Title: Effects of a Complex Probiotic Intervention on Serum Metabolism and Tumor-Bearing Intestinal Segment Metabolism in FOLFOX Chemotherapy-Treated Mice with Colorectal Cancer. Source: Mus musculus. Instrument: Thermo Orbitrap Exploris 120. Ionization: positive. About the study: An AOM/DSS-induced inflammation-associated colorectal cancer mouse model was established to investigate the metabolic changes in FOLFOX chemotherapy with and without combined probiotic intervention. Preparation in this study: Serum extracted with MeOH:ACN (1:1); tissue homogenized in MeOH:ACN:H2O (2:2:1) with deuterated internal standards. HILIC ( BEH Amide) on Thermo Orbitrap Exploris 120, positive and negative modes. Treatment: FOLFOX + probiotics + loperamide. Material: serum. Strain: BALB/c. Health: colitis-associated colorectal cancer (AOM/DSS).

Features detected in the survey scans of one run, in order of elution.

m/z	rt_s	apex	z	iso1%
90.186	27	3.3e5	-	-
89.738	27	2.7e5	-	-
165.076	28	3.0e6	-	-
337.105	28	2.4e6	-	-
332.279	28	1.9e6	-	-
135.080	28	1.8e6	-	-
256.175	28	1.4e6	-	-
378.321	28	1.2e6	-	-
316.175	28	1.2e6	-	-
200.201	28	9.2e5	-	-
173.078	28	7.6e5	-	-
261.131	28	7.5e5	-	-
451.164	28	7.1e5	-	-
199.149	28	5.5e5	-	-
277.105	28	4.9e5	-	-
118.086	28	4.3e5	-	-
376.306	28	3.5e5	-	-
727.576	28	3.3e5	-	-
759.628	28	3.0e5	-	-
181.028	28	2.9e5	-	-
130.159	28	2.9e5	-	-
398.290	29	2.6e6	-	-
344.206	29	2.3e6	-	-
200.145	29	2.0e6	-	-
370.259	29	1.9e6	-	-
335.221	29	1.8e6	1	21
298.274	29	1.7e6	-	-
337.235	29	1.6e6	-	-
280.263	29	1.5e6	-	-
375.214	29	1.2e6	-	-
297.242	29	6.6e5	-	-
315.253	29	5.7e5	-	-
414.285	29	4.8e5	-	-
426.357	29	3.8e5	-	-
187.144	29	3.1e5	-	-
800.544	29	2.2e5	-	-
235.108	29	7.1e5	-	-
90.410	29	6.1e5	-	-
365.157	29	5.6e5	-	-
349.183	29	5.2e5	-	-
787.527	29	4.0e5	-	-
760.492	29	3.0e5	-	-
718.581	30	2.9e6	-	-
90.067	30	2.1e6	-	-
792.551	30	1.3e6	-	-
350.290	30	1.2e6	-	-
757.624	30	1.0e6	-	-
176.128	30	6.7e5	-	-
130.086	30	5.6e5	-	-
442.243	30	4.9e5	-	-
700.528	30	3.6e5	-	-
676.547	30	3.3e5	-	-
81.619	30	2.9e5	-	-
716.566	31	3.2e6	-	-
344.189	31	1.7e6	-	-
371.227	31	1.5e6	-	-
244.263	31	1.4e6	-	-
188.967	31	1.1e6	-	-
304.248	31	8.9e5	-	-
177.066	31	6.8e5	-	-
140.002	31	6.8e5	-	-
409.183	31	6.3e5	-	-
393.210	31	4.6e5	-	-
158.012	31	2.6e5	-	-
844.620	31	3.1e6	-	-
894.693	31	2.4e6	-	-
92.733	31	2.0e6	-	-
94.071	31	1.9e6	-	-
90.178	31	1.8e6	-	-
111.055	31	1.5e6	-	-
86.060	31	1.5e6	-	-
582.457	31	1.3e6	-	-
840.587	31	1.2e6	-	-
386.254	31	7.6e5	-	-
116.071	31	7.2e5	-	-
199.001	31	2.9e5	-	-
90.957	32	2.7e6	-	-
89.843	32	2.4e6	-	-
878.571	32	1.8e6	-	-
892.676	32	1.5e6	-	-
91.405	32	1.2e6	-	-
87.176	32	1.1e6	-	-
453.210	32	8.4e5	-	-
88.290	33	2.2e6	-	-
92.958	33	2.2e6	-	-
802.573	33	2.1e6	-	-
87.842	33	1.8e6	-	-
870.692	33	1.2e6	-	-
93.182	33	1.1e6	-	-
497.236	33	1.0e6	-	-
868.674	33	1.0e6	-	-
846.535	33	3.1e6	1	35
842.662	33	3.0e6	1	51
764.559	33	2.7e6	1	39
828.686	33	2.4e6	1	63
86.285	33	1.5e6	-	-
91.177	33	1.2e6	-	-
83.618	33	9.3e5	-	-
774.635	34	2.9e6	1	37
90.403	34	2.6e6	-	-
